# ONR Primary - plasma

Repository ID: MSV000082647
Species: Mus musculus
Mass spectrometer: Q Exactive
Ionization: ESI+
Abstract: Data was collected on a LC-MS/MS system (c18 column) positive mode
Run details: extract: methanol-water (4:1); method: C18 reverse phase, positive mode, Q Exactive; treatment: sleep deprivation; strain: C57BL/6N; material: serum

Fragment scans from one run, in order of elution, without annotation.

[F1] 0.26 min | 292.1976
<peaks>
118.0863, 100
175.1191, 47
140.0683, 34
159.0279, 8
176.0410, 6
60.0561, 4
116.0707, 4
160.0320, 3
134.0188, 3
70.0654, 3
158.0924, 2
119.0898, 2
180.0997, 2
164.0297, 2
177.0606, 2
130.0974, 2
80.9480, 2
234.9818, 2
</peaks>

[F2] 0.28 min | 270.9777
<peaks>
135.0029, 100
140.0682, 28
214.0063, 26
80.9481, 12
96.9219, 6
212.9748, 3
82.9451, 2
136.0063, 2
234.9813, 2
62.9822, 2
74.0967, 2
212.9995, 1
203.0152, 1
160.0349, 1
</peaks>

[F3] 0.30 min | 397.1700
<peaks>
217.0685, 100
203.0527, 59
164.0295, 34
169.9860, 32
191.0404, 27
280.0923, 20
162.0501, 20
191.0765, 18
80.9481, 18
221.0193, 17
104.1070, 12
135.0030, 12
214.0063, 11
219.0837, 10
220.0673, 10
120.0031, 8
96.9218, 7
212.9748, 7
</peaks>

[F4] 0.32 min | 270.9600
<peaks>
80.9481, 100
234.9815, 21
212.9996, 14
214.0063, 10
140.0682, 7
212.9751, 7
62.9822, 3
243.0038, 3
87.9770, 2
84.9599, 2
135.0029, 1
261.0142, 1
85.0284, 1
181.9915, 1
</peaks>

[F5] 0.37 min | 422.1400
<peaks>
136.0482, 100
154.0588, 81
159.0279, 14
132.1019, 6
291.0700, 5
86.0966, 5
219.0058, 3
155.0622, 2
</peaks>

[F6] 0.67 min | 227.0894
<peaks>
227.0889, 100
187.0278, 50
70.9582, 17
205.0385, 16
163.0029, 10
202.9997, 9
72.9375, 9
84.9596, 9
113.9638, 7
90.9477, 7
144.9919, 6
203.9369, 6
133.0315, 6
210.0443, 5
84.0809, 5
126.9840, 4
98.9861, 4
66.8917, 3
</peaks>

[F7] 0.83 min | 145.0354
<peaks>
122.0193, 100
121.9662, 76
84.9599, 64
62.9295, 18
145.0353, 15
103.9556, 8
102.9703, 8
97.0077, 7
136.0351, 4
104.0086, 4
118.0653, 4
125.9860, 4
56.9653, 3
85.0285, 3
78.9972, 3
100.1120, 2
120.0236, 2
135.9817, 2
</peaks>

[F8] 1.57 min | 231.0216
<peaks>
105.0336, 100
209.9852, 42
182.9742, 25
227.9961, 24
72.9375, 13
113.9637, 10
84.9598, 7
81.0337, 7
134.0602, 7
90.9479, 6
208.9552, 6
56.9652, 5
191.0987, 5
55.9755, 4
</peaks>

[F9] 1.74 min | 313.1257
<peaks>
313.1254, 100
174.9005, 13
248.9007, 11
84.9600, 11
297.8201, 7
259.0394, 7
147.1505, 5
256.8114, 5
67.0494, 5
71.9614, 4
</peaks>

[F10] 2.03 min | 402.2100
<peaks>
202.1073, 100
402.2129, 37
123.1167, 29
145.0497, 27
84.0809, 7
</peaks>

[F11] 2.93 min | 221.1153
<peaks>
221.1150, 100
174.9852, 39
190.1226, 19
198.0012, 17
98.9753, 14
156.9705, 8
175.0285, 6
116.9855, 6
204.1016, 6
139.9639, 5
139.9245, 5
56.9652, 5
161.0967, 5
81.0702, 4
140.0015, 4
179.9892, 4
193.0374, 4
210.0277, 4
</peaks>

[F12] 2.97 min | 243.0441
<peaks>
197.0122, 100
179.0015, 30
215.0229, 26
220.0283, 20
105.0335, 19
220.9927, 12
56.9653, 7
160.9910, 6
202.0168, 4
198.0148, 3
243.0454, 2
238.0392, 2
211.0284, 2
219.9961, 2
116.9651, 2
151.0753, 2
221.0303, 1
202.0346, 1
</peaks>

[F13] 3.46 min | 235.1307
<peaks>
235.1307, 100
204.1382, 33
193.9303, 27
211.9408, 14
113.9639, 12
188.9247, 6
213.0125, 6
189.0443, 5
171.0328, 5
157.1033, 4
163.0759, 4
99.9867, 4
93.0699, 4
189.0918, 4
114.1161, 3
56.9653, 3
73.9984, 3
</peaks>

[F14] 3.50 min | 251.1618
<peaks>
251.1619, 100
218.1543, 10
229.0748, 9
190.1592, 6
219.1573, 2
84.9597, 2
186.9196, 2
220.1332, 2
93.0700, 1
56.9656, 1
</peaks>

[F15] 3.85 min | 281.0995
<peaks>
281.0995, 100
197.0124, 20
215.0230, 13
234.1009, 10
56.9653, 9
252.1124, 9
276.1125, 7
258.1007, 6
259.0129, 6
97.9915, 3
188.0947, 3
233.0333, 2
116.0021, 2
257.1182, 2
202.0741, 2
216.0901, 2
220.0281, 2
84.9599, 2
</peaks>

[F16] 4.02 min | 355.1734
<peaks>
355.1731, 100
308.8989, 14
218.8693, 9
258.8647, 7
276.8729, 3
331.9163, 3
352.1379, 2
</peaks>

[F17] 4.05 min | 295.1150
<peaks>
295.1153, 100
273.0282, 61
255.0176, 36
227.0227, 18
84.9599, 10
211.0277, 9
278.0324, 8
201.0446, 8
183.0334, 5
245.0339, 5
81.0702, 4
56.9655, 3
262.1806, 3
229.0381, 3
95.0852, 3
277.1805, 3
99.0812, 2
273.1305, 2
</peaks>

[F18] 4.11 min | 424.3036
<peaks>
424.3040, 100
178.6722, 3
126.5740, 3
86.3008, 3
67.7901, 2
71.1173, 2
</peaks>

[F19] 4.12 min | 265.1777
<peaks>
265.1782, 100
95.0856, 12
81.0704, 9
57.0705, 7
85.0739, 7
233.0770, 6
145.1727, 6
122.1316, 6
99.0448, 6
106.9547, 5
56.9505, 5
</peaks>

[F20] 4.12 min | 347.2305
<peaks>
347.2315, 100
325.0968, 9
115.0393, 8
269.1282, 7
258.1947, 6
71.9833, 6
</peaks>

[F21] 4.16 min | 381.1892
<peaks>
381.1874, 100
362.2330, 22
363.2364, 13
106.0861, 2
</peaks>

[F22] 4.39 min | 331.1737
<peaks>
245.1279, 100
69.0339, 43
125.0959, 35
97.1010, 33
83.0495, 28
308.8994, 27
</peaks>

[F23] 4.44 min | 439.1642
<peaks>
257.0697, 100
275.0803, 75
201.0069, 57
439.1638, 36
280.0854, 28
182.9966, 25
219.0177, 22
173.1322, 5
342.9539, 5
187.1488, 4
197.2281, 4
61.9378, 4
</peaks>

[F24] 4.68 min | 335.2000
<peaks>
105.0699, 100
335.1956, 48
271.1216, 42
289.1324, 12
294.1377, 12
271.0857, 11
253.1106, 8
243.1362, 7
289.0956, 6
215.0226, 5
272.1258, 4
294.1036, 2
197.0117, 2
106.0731, 2
139.0727, 2
229.1199, 2
317.2096, 2
231.1365, 2
</peaks>

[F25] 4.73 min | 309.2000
<peaks>
309.2038, 100
291.1961, 13
81.0702, 13
95.0854, 12
67.0545, 9
86.0971, 8
133.1017, 8
277.2265, 8
131.0853, 7
69.0702, 7
71.0496, 7
139.8462, 6
139.0775, 5
</peaks>

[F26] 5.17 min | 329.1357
<peaks>
329.1361, 100
186.1491, 6
142.1591, 5
95.0855, 4
107.0858, 4
237.1643, 4
95.0495, 3
109.1018, 3
282.8847, 3
264.8727, 3
188.1636, 3
</peaks>

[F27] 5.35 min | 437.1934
<peaks>
437.1942, 100
418.2959, 19
419.2983, 9
386.2711, 3
124.0397, 2
139.0340, 1
354.2408, 1
174.1868, 1
415.4149, 1
275.2213, 1
</peaks>

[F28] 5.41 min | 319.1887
<peaks>
319.1889, 100
232.8772, 6
183.1745, 5
278.2091, 5
288.2339, 4
</peaks>

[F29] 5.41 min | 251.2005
<peaks>
251.1981, 100
95.0857, 60
81.0702, 49
93.0701, 38
109.1013, 35
107.0859, 32
121.1015, 31
97.0650, 30
135.1169, 30
67.0547, 27
119.0858, 24
69.0702, 22
133.1013, 15
163.0575, 15
99.0805, 15
177.0733, 14
123.1170, 14
71.0495, 13
</peaks>

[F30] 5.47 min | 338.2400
<peaks>
232.9279, 100
84.9598, 35
297.1381, 34
250.9404, 26
133.0654, 25
64.0597, 24
231.0014, 23
100.0088, 21
65.9823, 19
</peaks>

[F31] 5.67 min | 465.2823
<peaks>
465.2821, 100
290.2183, 21
289.2154, 7
254.1975, 5
91.9102, 4
184.1927, 4
138.0882, 4
74.9014, 3
71.0860, 3
272.7178, 3
205.7600, 3
103.9413, 3
</peaks>

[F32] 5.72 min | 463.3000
<peaks>
271.2053, 100
253.1949, 61
289.2152, 61
268.9200, 14
59.0497, 13
406.1314, 13
263.2413, 13
88.8658, 12
135.9664, 12
403.9162, 11
423.4626, 11
232.9544, 11
83.8856, 10
53.9703, 9
</peaks>

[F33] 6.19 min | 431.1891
<peaks>
367.1464, 100
287.1891, 89
349.1359, 64
390.1624, 37
243.1635, 27
261.1736, 15
368.1508, 9
385.1569, 9
288.1926, 9
269.1780, 8
328.2168, 8
305.1992, 6
284.1892, 6
310.2050, 5
285.1731, 5
408.1729, 5
97.0648, 4
431.1897, 4
</peaks>

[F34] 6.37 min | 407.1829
<peaks>
407.1828, 100
343.1563, 17
325.1450, 15
366.1750, 8
384.1603, 1
323.1304, 1
331.0921, 1
159.0236, 1
120.8526, 1
129.0533, 1
110.8409, 1
63.0198, 1
</peaks>

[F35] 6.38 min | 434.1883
<peaks>
393.1613, 100
331.2156, 51
287.1890, 36
243.1629, 31
411.1726, 29
434.1873, 28
313.2048, 21
261.1736, 18
273.2208, 12
394.1653, 7
255.2117, 6
95.0856, 5
119.0854, 5
354.2316, 5
184.0738, 4
301.1680, 4
268.7000, 3
81.0699, 3
</peaks>

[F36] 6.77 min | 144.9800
<peaks>
121.9662, 100
62.9295, 21
144.9823, 15
103.9557, 14
122.0192, 3
135.9819, 2
131.9618, 2
81.0146, 1
122.9698, 1
</peaks>

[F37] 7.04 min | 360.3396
<peaks>
360.3395, 100
324.3624, 95
325.3657, 12
319.2270, 6
184.2063, 4
186.2215, 2
69.0701, 1
</peaks>

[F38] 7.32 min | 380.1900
<peaks>
352.1935, 100
353.1974, 12
72.9374, 11
89.9637, 10
128.9633, 9
350.1775, 8
334.1810, 7
90.9477, 6
113.9638, 4
338.2080, 4
348.1634, 3
173.9853, 3
159.9692, 3
356.2207, 3
146.9738, 3
332.1687, 3
380.1897, 3
95.0856, 2
</peaks>

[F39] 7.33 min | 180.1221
<peaks>
56.9653, 100
97.9914, 46
116.9719, 45
139.9879, 24
116.0019, 13
139.0179, 7
148.9618, 7
113.9637, 6
72.9374, 5
171.9778, 4
98.9612, 4
81.0701, 3
95.0855, 3
57.9352, 3
131.9743, 2
90.9477, 2
67.0546, 2
70.9808, 2
</peaks>

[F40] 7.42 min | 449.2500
<peaks>
369.2978, 100
370.2991, 10
69.0699, 1
81.0702, 1
95.0857, 1
71.0858, 1
220.2084, 1
89.0600, 1
239.9067, 1
119.0854, 1
184.1170, 1
65.0616, 1
</peaks>

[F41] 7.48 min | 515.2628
<peaks>
515.2624, 100
142.9387, 17
395.3135, 5
347.2548, 1
59.0496, 1
435.3052, 1
436.2275, 1
497.3391, 1
259.2610, 1
50.0062, 1
50.9531, 1
79.9295, 1
</peaks>

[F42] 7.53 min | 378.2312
<peaks>
337.2053, 100
355.2157, 44
378.2320, 27
338.2106, 9
319.1930, 6
95.0856, 5
81.0700, 5
337.2505, 4
67.0547, 4
71.0857, 3
346.2756, 3
149.1318, 3
349.4113, 3
187.0057, 3
91.0537, 3
57.0703, 3
167.8109, 3
83.0855, 3
</peaks>

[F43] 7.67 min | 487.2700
<peaks>
451.3031, 100
375.1723, 92
319.1093, 47
263.0469, 33
57.0704, 31
431.2341, 17
313.2053, 12
452.3056, 12
376.1751, 7
320.1139, 4
369.2319, 2
336.2222, 2
295.1949, 2
405.2051, 1
386.9285, 1
331.2175, 1
157.9531, 1
</peaks>

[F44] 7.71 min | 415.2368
<peaks>
376.3188, 100
377.3223, 48
313.2045, 17
378.3250, 12
374.3029, 7
331.2173, 6
119.0859, 4
336.2215, 2
295.1936, 2
379.3301, 2
160.0766, 2
263.0474, 2
375.1733, 1
377.3713, 1
105.0702, 1
319.1105, 1
</peaks>

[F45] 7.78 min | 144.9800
<peaks>
121.9662, 100
62.9295, 21
103.9556, 19
144.9822, 13
131.9618, 3
135.9819, 1
122.9699, 1
</peaks>

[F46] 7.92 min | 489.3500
<peaks>
449.1570, 100
467.1658, 71
337.2040, 71
376.1757, 58
319.1954, 49
360.2213, 49
57.0704, 42
320.1132, 41
263.0481, 35
243.2344, 33
250.2031, 32
266.1260, 27
</peaks>

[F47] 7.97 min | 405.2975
<peaks>
405.2940, 100
95.0857, 12
387.3236, 11
390.2232, 11
81.0702, 9
69.0703, 9
109.1014, 8
93.0702, 8
57.0705, 8
80.9479, 7
363.2702, 6
172.8230, 6
365.1485, 6
196.8294, 6
67.0546, 6
71.0859, 4
</peaks>

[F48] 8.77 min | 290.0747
<peaks>
267.0580, 100
290.0742, 50
121.9661, 34
265.0439, 32
163.0180, 19
144.9819, 10
166.9699, 9
268.0614, 8
125.9975, 8
222.0007, 5
149.0136, 5
158.8590, 4
62.9294, 4
78.8696, 4
57.0703, 4
</peaks>

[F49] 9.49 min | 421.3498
<peaks>
421.3522, 100
95.0857, 15
81.0703, 11
97.1012, 10
57.0705, 9
71.0858, 9
296.0878, 8
69.0703, 8
78.9803, 7
377.3672, 7
323.0928, 7
281.0107, 7
284.2422, 6
123.1168, 6
</peaks>

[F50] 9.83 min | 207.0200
<peaks>
115.9641, 100
133.9747, 20
156.9907, 20
184.0016, 10
165.9909, 6
207.0175, 5
116.9724, 5
129.9797, 3
142.9748, 2
138.9800, 2
139.9878, 1
84.9458, 1
125.9726, 1
</peaks>

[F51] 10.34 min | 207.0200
<peaks>
115.9641, 100
133.9747, 22
156.9908, 19
184.0015, 10
165.9910, 7
207.0175, 5
116.9724, 5
129.9797, 2
138.9798, 2
142.9749, 2
84.9459, 1
165.1137, 1
139.9876, 1
125.9721, 1
102.9564, 1
</peaks>

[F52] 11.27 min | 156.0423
<peaks>
156.0422, 100
115.9641, 78
74.9381, 22
74.0967, 20
114.0165, 16
133.9745, 16
130.0628, 14
91.0007, 13
132.9912, 9
100.0058, 6
73.9541, 4
145.9181, 3
113.9637, 3
128.8297, 3
106.9473, 3
59.0272, 2
</peaks>

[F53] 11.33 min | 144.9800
<peaks>
121.9661, 100
62.9294, 22
103.9555, 19
144.9821, 16
131.9616, 3
135.9817, 1
122.9699, 1
</peaks>

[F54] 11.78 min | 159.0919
<peaks>
135.9819, 100
121.9662, 58
90.9767, 32
62.9295, 30
144.9822, 16
159.0914, 7
103.9556, 6
99.0441, 3
149.9976, 3
117.9713, 3
136.9856, 3
117.9596, 2
145.9765, 2
80.9394, 1
</peaks>

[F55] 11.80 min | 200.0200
<peaks>
177.0085, 100
117.9596, 16
92.0576, 5
91.0543, 5
90.9767, 4
135.9702, 4
191.0241, 4
155.9748, 3
158.9859, 3
62.9295, 2
178.0038, 2
76.9333, 2
158.9980, 2
177.9566, 2
148.9771, 2
187.0040, 1
115.9641, 1
95.0606, 1
</peaks>

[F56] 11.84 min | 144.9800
<peaks>
121.9662, 100
103.9556, 24
62.9295, 24
144.9822, 12
131.9617, 4
135.9817, 1
122.9700, 1
80.9395, 1
</peaks>
